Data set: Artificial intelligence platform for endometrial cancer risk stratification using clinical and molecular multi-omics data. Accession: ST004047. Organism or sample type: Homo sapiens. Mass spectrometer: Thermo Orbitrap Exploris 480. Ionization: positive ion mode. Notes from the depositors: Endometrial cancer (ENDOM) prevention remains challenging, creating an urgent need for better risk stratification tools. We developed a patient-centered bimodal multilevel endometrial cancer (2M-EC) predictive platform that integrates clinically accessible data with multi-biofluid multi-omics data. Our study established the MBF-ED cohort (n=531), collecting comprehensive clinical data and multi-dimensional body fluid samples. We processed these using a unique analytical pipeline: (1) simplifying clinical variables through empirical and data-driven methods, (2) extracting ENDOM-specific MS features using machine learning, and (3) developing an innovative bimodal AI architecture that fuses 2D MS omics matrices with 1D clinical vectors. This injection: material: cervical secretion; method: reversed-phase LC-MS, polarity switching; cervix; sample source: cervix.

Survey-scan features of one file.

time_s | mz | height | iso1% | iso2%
57 | 232.155 | 1.6e6 | 13 | -
57 | 110.071 | 1.2e6 | - | -
57 | 100.024 | 9.6e5 | - | -
57 | 71.530 | 6.0e5 | - | -
57 | 308.762 | 3.9e5 | - | -
57 | 115.087 | 3.6e5 | - | -
57 | 70.514 | 2.6e5 | - | -
57 | 88.023 | 1.6e6 | - | -
57 | 82.014 | 1.3e6 | - | -
57 | 87.004 | 7.7e5 | - | -
57 | 98.512 | 5.4e5 | - | -
57 | 74.097 | 3.2e5 | - | -
57 | 142.948 | 2.8e5 | - | -
57 | 80.034 | 2.7e5 | - | -
57 | 137.071 | 2.4e5 | - | -
57 | 99.512 | 2.3e5 | - | -
58 | 83.536 | 5.0e5 | - | -
59 | 130.097 | 2.4e5 | - | -
59 | 71.531 | 2.6e5 | - | -
60 | 243.134 | 3.2e5 | - | -
61 | 204.955 | 2.8e5 | - | -
61 | 244.904 | 2.4e5 | - | -
61 | 241.000 | 4.3e5 | - | -
61 | 298.959 | 3.7e5 | - | -
62 | 259.011 | 6.7e5 | - | -
62 | 282.981 | 2.8e5 | - | -
63 | 97.991 | 1.1e6 | - | -
63 | 188.023 | 3.7e5 | - | -
63 | 197.101 | 2.5e5 | - | -
64 | 104.992 | 1.6e6 | - | -
64 | 189.007 | 7.7e5 | - | -
65 | 323.003 | 3.5e5 | - | -
66 | 229.000 | 7.8e5 | - | -
66 | 292.993 | 6.2e5 | - | -
66 | 207.018 | 4.9e5 | - | -
66 | 299.009 | 3.7e5 | - | -
66 | 304.986 | 3.0e5 | - | -
67 | 210.989 | 9.4e5 | - | -
67 | 195.011 | 3.6e5 | - | -
68 | 374.995 | 4.2e5 | - | -
68 | 368.978 | 2.3e5 | - | -
69 | 176.066 | 9.4e5 | - | -
70 | 215.016 | 5.2e5 | - | -
70 | 178.059 | 2.9e5 | - | -
70 | 226.962 | 2.6e5 | - | -
70 | 205.038 | 2.5e5 | - | -
71 | 71.029 | 2.2e6 | - | -
71 | 129.052 | 1.7e6 | - | -
71 | 163.064 | 3.6e5 | - | -
71 | 143.055 | 3.1e5 | - | -
71 | 393.193 | 3.1e5 | - | -
71 | 104.992 | 1.9e6 | - | -
71 | 230.070 | 5.3e5 | - | -
71 | 232.103 | 3.1e5 | - | -
71 | 219.142 | 2.3e5 | - | -
72 | 143.035 | 8.6e5 | - | -
72 | 184.082 | 7.3e5 | 12 | -
72 | 248.081 | 3.7e5 | - | -
73 | 169.036 | 3.2e6 | 7 | -
73 | 285.015 | 2.5e5 | - | -
73 | 261.095 | 3.8e5 | - | -
74 | 71.029 | 2.0e6 | - | -
75 | 118.123 | 1.3e6 | - | -
75 | 182.081 | 1.3e6 | 11 | -
75 | 123.055 | 7.2e5 | - | -
75 | 158.964 | 5.6e5 | - | -
75 | 184.046 | 5.0e5 | - | -
75 | 179.076 | 3.6e5 | - | -
75 | 204.063 | 3.1e5 | - | -
75 | 211.984 | 2.7e5 | - | -
75 | 120.081 | 2.4e6 | - | -
75 | 119.019 | 1.6e6 | - | -
75 | 165.055 | 7.1e5 | - | -
75 | 136.076 | 6.8e5 | - | -
75 | 165.965 | 4.2e5 | - | -
75 | 123.044 | 2.9e5 | - | -
75 | 161.041 | 2.8e5 | - | -
75 | 226.045 | 2.5e5 | - | -
75 | 316.953 | 2.4e5 | - | -
76 | 326.558 | 3.5e5 | - | -
77 | 673.088 | 2.8e5 | - | -
77 | 613.159 | 3.0e6 | 25 | 10
77 | 484.117 | 4.9e5 | - | -
77 | 318.068 | 4.8e5 | 34 | -
77 | 657.124 | 4.2e5 | - | -
77 | 308.081 | 4.0e5 | - | -
77 | 167.964 | 2.8e5 | - | -
78 | 635.141 | 1.4e6 | 28 | 10
78 | 163.968 | 6.9e5 | - | -
78 | 651.106 | 6.0e5 | 25 | -
78 | 175.001 | 4.3e5 | - | -
79 | 347.013 | 4.1e5 | - | -
79 | 159.028 | 3.8e6 | 6 | -
79 | 88.023 | 1.5e6 | - | -
79 | 326.057 | 9.4e5 | - | -
79 | 496.339 | 5.2e5 | 31 | -
79 | 243.134 | 4.2e5 | - | -
80 | 120.081 | 4.0e6 | 11 | -
80 | 166.086 | 3.4e6 | 9 | -
80 | 124.024 | 2.7e6 | 15 | -
80 | 84.081 | 1.2e6 | - | -
80 | 324.002 | 9.2e5 | 14 | -
80 | 188.068 | 5.1e5 | - | -
80 | 181.979 | 2.8e5 | - | -
80 | 303.023 | 2.5e5 | - | -
81 | 71.029 | 2.1e6 | - | -
81 | 367.991 | 1.1e6 | 15 | -
81 | 389.973 | 8.4e5 | - | -
81 | 165.051 | 6.0e5 | - | -
81 | 264.055 | 4.9e5 | - | -
82 | 346.009 | 3.3e6 | - | -
82 | 104.992 | 2.4e6 | - | -
82 | 118.123 | 1.0e6 | - | -
82 | 210.050 | 5.7e5 | - | -
83 | 247.004 | 8.3e5 | - | -
83 | 103.054 | 3.5e5 | - | -
83 | 315.080 | 3.3e5 | - | -
83 | 302.020 | 1.4e6 | - | -
83 | 261.031 | 2.4e5 | - | -
84 | 71.029 | 2.2e6 | - | -
84 | 104.992 | 2.2e6 | - | -
84 | 186.034 | 3.6e5 | - | -
85 | 70.013 | 3.5e6 | - | -
85 | 86.060 | 2.0e6 | - | -
87 | 82.537 | 1.3e6 | - | -
88 | 84.081 | 9.2e5 | 9 | -
88 | 344.014 | 2.7e5 | - | -
89 | 70.013 | 3.4e6 | - | -
89 | 153.041 | 1.9e6 | - | -
89 | 88.023 | 1.5e6 | - | -
89 | 136.048 | 9.1e5 | - | -
89 | 426.990 | 5.3e5 | - | -
89 | 79.520 | 4.4e5 | - | -
90 | 149.018 | 2.4e5 | - | -
91 | 348.070 | 2.3e6 | 11 | -
91 | 370.052 | 6.0e5 | - | -
92 | 113.035 | 1.3e6 | - | -
92 | 630.071 | 2.7e5 | - | -
92 | 214.988 | 2.6e5 | - | -
93 | 70.013 | 3.5e6 | - | -
93 | 124.024 | 2.3e6 | - | -
93 | 258.998 | 8.0e5 | - | -
93 | 267.059 | 5.4e5 | - | -
93 | 172.977 | 3.4e5 | - | -
93 | 263.985 | 2.3e5 | - | -
94 | 229.155 | 5.9e5 | - | -
94 | 156.978 | 5.0e5 | - | -
94 | 297.083 | 3.8e5 | - | -
94 | 405.010 | 2.4e5 | - | -
95 | 88.023 | 1.5e6 | - | -
95 | 219.134 | 2.9e5 | - | -
96 | 132.138 | 4.1e6 | 10 | -
96 | 664.117 | 4.0e6 | 22 | 6
96 | 118.123 | 1.6e6 | - | -
96 | 542.068 | 1.6e6 | 20 | -
96 | 524.058 | 1.1e6 | - | -
96 | 102.091 | 1.1e6 | - | -
96 | 233.150 | 8.8e5 | - | -
96 | 241.155 | 8.3e5 | - | -
96 | 428.037 | 8.3e5 | - | -
96 | 189.123 | 7.2e5 | - | -
96 | 166.072 | 5.7e5 | - | -
96 | 151.097 | 5.4e5 | - | -
96 | 686.098 | 5.2e5 | - | -
96 | 279.138 | 5.0e5 | - | -
96 | 89.060 | 4.8e5 | - | -
96 | 262.165 | 4.4e5 | - | -
96 | 503.282 | 4.3e5 | - | -
96 | 203.139 | 4.2e5 | - | -
96 | 361.172 | 4.1e5 | - | -
96 | 460.204 | 4.0e5 | - | -
96 | 348.199 | 3.9e5 | - | -
96 | 490.251 | 3.9e5 | - | -
96 | 98.060 | 3.9e5 | - | -
96 | 118.086 | 3.8e5 | - | -
96 | 564.052 | 3.6e5 | - | -
96 | 403.230 | 3.5e5 | - | -
96 | 518.282 | 3.3e5 | - | -
96 | 260.161 | 3.1e5 | - | -
96 | 128.071 | 3.1e5 | - | -
96 | 215.139 | 3.0e5 | - | -
96 | 255.132 | 2.9e5 | - | -
96 | 154.120 | 2.9e5 | - | -
96 | 303.170 | 2.8e5 | - | -
96 | 108.042 | 2.8e5 | - | -
96 | 383.154 | 2.5e5 | - | -
96 | 246.145 | 2.5e5 | - | -
96 | 281.150 | 2.4e5 | - | -
97 | 232.155 | 3.4e6 | 14 | -
97 | 307.044 | 1.6e6 | - | -
97 | 138.091 | 1.4e6 | - | -
97 | 243.134 | 1.3e6 | - | -
97 | 153.066 | 7.4e5 | - | -
97 | 143.068 | 6.0e5 | - | -
97 | 146.154 | 5.8e5 | - | -
97 | 200.089 | 4.6e5 | - | -
97 | 283.127 | 4.2e5 | - | -
97 | 231.171 | 3.8e5 | - | -
97 | 184.094 | 3.6e5 | - | -
97 | 225.160 | 3.6e5 | - | -
97 | 357.222 | 3.4e5 | 64 | -
97 | 261.145 | 3.4e5 | - | -
97 | 211.105 | 3.2e5 | - | -
97 | 326.217 | 2.9e5 | - | -
97 | 282.191 | 2.8e5 | - | -
97 | 197.128 | 2.6e5 | - | -
97 | 269.088 | 2.4e5 | - | -
97 | 158.154 | 3.7e5 | - | -
97 | 206.102 | 2.4e5 | - | -
98 | 367.150 | 8.3e5 | - | -
98 | 102.968 | 4.3e5 | - | -
98 | 219.170 | 3.6e5 | - | -
99 | 306.081 | 2.1e6 | - | -
99 | 152.057 | 1.8e6 | - | -
99 | 119.019 | 1.7e6 | - | -
99 | 322.055 | 5.1e5 | - | -
99 | 284.099 | 5.0e5 | - | -
99 | 161.030 | 1.0e6 | - | -
100 | 217.105 | 1.7e6 | - | -
100 | 322.990 | 4.5e5 | - | -
101 | 277.008 | 6.1e5 | - | -
101 | 179.076 | 4.9e5 | - | -
101 | 177.018 | 3.1e5 | - | -
101 | 80.050 | 9.0e5 | - | -
101 | 179.040 | 4.7e5 | - | -
101 | 162.066 | 3.6e5 | - | -
103 | 368.039 | 3.8e5 | - | -
103 | 79.054 | 3.7e5 | - | -
103 | 95.049 | 3.4e5 | - | -
103 | 210.050 | 2.8e6 | 9 | -
103 | 188.068 | 2.4e6 | 12 | -
103 | 264.055 | 2.4e6 | 11 | -
103 | 103.054 | 1.4e6 | 12 | -
103 | 286.037 | 1.3e6 | 9 | -
103 | 280.027 | 8.3e5 | 13 | -
103 | 248.077 | 6.9e5 | - | -
103 | 149.060 | 5.2e5 | - | -
103 | 302.009 | 4.0e5 | - | -
103 | 131.049 | 3.9e5 | - | -
103 | 222.044 | 3.8e5 | - | -
103 | 270.059 | 3.4e5 | - | -
103 | 266.088 | 3.1e5 | - | -
103 | 121.065 | 2.4e5 | - | -
104 | 263.197 | 3.0e5 | - | -
105 | 203.076 | 3.6e5 | - | -
105 | 247.129 | 2.9e5 | - | -
106 | 161.066 | 2.9e6 | - | -
106 | 124.024 | 1.9e6 | 5 | -
106 | 180.978 | 1.8e6 | - | -
106 | 97.991 | 1.1e6 | - | -
106 | 80.050 | 1.0e6 | - | -
106 | 143.055 | 4.2e5 | - | -
106 | 143.019 | 2.4e5 | - | -
107 | 203.113 | 3.3e5 | - | -
107 | 104.992 | 2.4e6 | - | -
107 | 119.019 | 1.9e6 | - | -
107 | 101.008 | 1.5e6 | - | -
107 | 81.070 | 1.2e6 | - | -
107 | 261.145 | 2.7e5 | - | -
107 | 283.127 | 2.6e5 | - | -
108 | 243.134 | 7.9e5 | 14 | -
108 | 163.064 | 4.3e5 | - | -
109 | 274.976 | 1.4e6 | - | -
109 | 256.965 | 8.9e5 | - | -
109 | 329.007 | 2.8e5 | - | -
110 | 134.996 | 7.2e5 | - | -
112 | 84.045 | 7.1e5 | - | -
113 | 117.022 | 4.7e5 | - | -
113 | 364.978 | 2.5e5 | - | -
113 | 221.087 | 2.6e5 | - | -
115 | 80.050 | 9.2e5 | - | -
115 | 99.979 | 4.3e5 | - | -
116 | 70.013 | 2.0e6 | - | -
117 | 119.019 | 1.9e6 | - | -
117 | 121.017 | 3.0e5 | - | -
117 | 104.992 | 2.5e6 | 4 | -
117 | 164.921 | 4.8e5 | - | -
117 | 102.009 | 2.4e5 | - | -
119 | 177.007 | 1.5e6 | - | -
119 | 100.076 | 8.5e5 | - | -
119 | 158.997 | 1.2e6 | - | -
122 | 292.986 | 4.3e5 | - | -
123 | 202.969 | 4.7e5 | - | -
123 | 124.024 | 1.4e6 | - | -
123 | 159.008 | 4.7e5 | - | -
123 | 260.928 | 2.4e5 | - | -
123 | 263.985 | 2.4e5 | - | -
124 | 70.013 | 1.9e6 | - | -
125 | 79.018 | 4.1e6 | - | -
125 | 119.019 | 1.7e6 | - | -
125 | 124.024 | 1.4e6 | - | -
125 | 420.971 | 5.1e5 | - | -
125 | 182.079 | 2.6e5 | - | -
126 | 88.023 | 9.2e5 | - | -
126 | 218.943 | 2.9e5 | - | -
126 | 240.907 | 2.4e5 | - | -
127 | 80.050 | 8.8e5 | - | -
131 | 104.992 | 2.7e6 | - | -
131 | 124.024 | 1.4e6 | - | -
131 | 198.989 | 6.4e5 | - | -
131 | 502.974 | 2.6e5 | - | -
132 | 81.070 | 1.1e6 | - | -
132 | 80.050 | 8.6e5 | - | -
135 | 338.968 | 1.0e6 | - | -
137 | 90.948 | 9.5e5 | - | -
137 | 247.129 | 2.9e5 | - | -
137 | 195.018 | 2.8e5 | - | -
141 | 193.016 | 6.0e5 | - | -
142 | 448.978 | 2.9e5 | - | -
142 | 288.993 | 2.3e5 | - | -
143 | 228.121 | 2.6e5 | - | -
144 | 104.992 | 2.7e6 | - | -
144 | 530.982 | 2.8e5 | - | -
145 | 80.050 | 8.8e5 | - | -
145 | 300.947 | 3.7e5 | - | -
145 | 175.005 | 8.5e5 | - | -
147 | 373.098 | 8.4e5 | - | -
148 | 262.982 | 3.2e6 | - | -
148 | 72.937 | 9.4e5 | - | -
148 | 357.066 | 6.3e5 | - | -
149 | 268.979 | 3.2e5 | - | -
149 | 208.133 | 3.0e5 | - | -
149 | 225.061 | 2.4e5 | - | -
149 | 230.115 | 2.4e5 | - | -
150 | 80.050 | 9.3e5 | - | -
152 | 182.079 | 3.9e5 | - | -
152 | 128.071 | 3.2e5 | - | -
155 | 119.019 | 1.6e6 | - | -
155 | 355.070 | 3.6e6 | - | -
155 | 99.081 | 3.6e5 | - | -
155 | 227.022 | 3.4e5 | - | -
156 | 344.985 | 1.8e6 | - | -
156 | 496.340 | 4.3e5 | - | -
157 | 88.023 | 1.1e6 | - | -
157 | 192.980 | 2.5e5 | - | -
158 | 80.050 | 9.3e5 | - | -
159 | 70.013 | 1.9e6 | - | -
159 | 81.070 | 1.1e6 | - | -
159 | 354.940 | 6.3e5 | - | -
159 | 150.969 | 1.8e6 | - | -
159 | 113.964 | 1.4e6 | - | -
159 | 90.948 | 1.0e6 | - | -
159 | 304.970 | 3.8e5 | - | -
159 | 137.132 | 3.2e5 | - | -
159 | 462.959 | 2.6e5 | - | -
160 | 163.018 | 8.6e5 | - | -
161 | 70.013 | 1.8e6 | - | -
161 | 278.954 | 1.0e6 | - | -
161 | 116.972 | 2.5e5 | - | -
162 | 272.937 | 5.7e5 | - | -
164 | 104.992 | 2.7e6 | 3 | -
164 | 119.019 | 1.4e6 | - | -
167 | 174.981 | 4.6e5 | - | -
167 | 119.019 | 1.3e6 | - | -
168 | 290.948 | 1.3e6 | - | -
168 | 356.070 | 1.0e6 | - | -
168 | 88.023 | 9.3e5 | - | -
169 | 360.957 | 4.4e5 | - | -
169 | 174.969 | 2.8e5 | - | -
169 | 372.101 | 1.4e6 | - | -
169 | 299.062 | 8.6e5 | 24 | -
169 | 843.869 | 2.8e5 | 33 | -
169 | 228.121 | 2.6e5 | - | -
170 | 80.050 | 9.9e5 | - | -
171 | 224.063 | 2.9e5 | - | -
172 | 223.064 | 1.9e6 | - | -
172 | 821.887 | 9.3e5 | 26 | -
172 | 136.940 | 5.4e5 | - | -
173 | 186.995 | 1.1e6 | - | -
173 | 80.050 | 9.7e5 | - | -
173 | 113.964 | 1.5e6 | - | -
173 | 124.024 | 1.1e6 | - | -
173 | 73.065 | 3.8e5 | - | -
174 | 119.019 | 1.3e6 | - | -
175 | 79.018 | 3.6e6 | - | -
175 | 284.973 | 8.4e5 | - | -
176 | 153.127 | 2.9e5 | - | -
176 | 149.961 | 4.8e5 | - | -
177 | 79.018 | 3.4e6 | - | -
177 | 104.992 | 2.7e6 | - | -
177 | 217.105 | 2.3e6 | 9 | -
177 | 95.086 | 3.6e5 | - | -
178 | 80.050 | 9.1e5 | - | -
178 | 433.005 | 2.7e5 | - | -
178 | 119.019 | 1.3e6 | - | -
178 | 380.956 | 3.1e5 | - | -
179 | 130.963 | 2.8e5 | - | -
180 | 72.937 | 1.0e6 | - | -
181 | 132.958 | 3.6e6 | - | -
181 | 104.992 | 2.9e6 | - | -
181 | 113.964 | 1.4e6 | - | -
181 | 88.023 | 9.1e5 | - | -
181 | 225.043 | 5.3e5 | - | -
183 | 306.920 | 3.1e5 | - | -
184 | 81.070 | 1.0e6 | - | -
184 | 159.970 | 4.3e5 | - | -
185 | 255.964 | 3.5e5 | - | -
185 | 211.936 | 2.5e5 | - | -
187 | 79.018 | 4.1e6 | - | -
188 | 113.964 | 1.6e6 | - | -
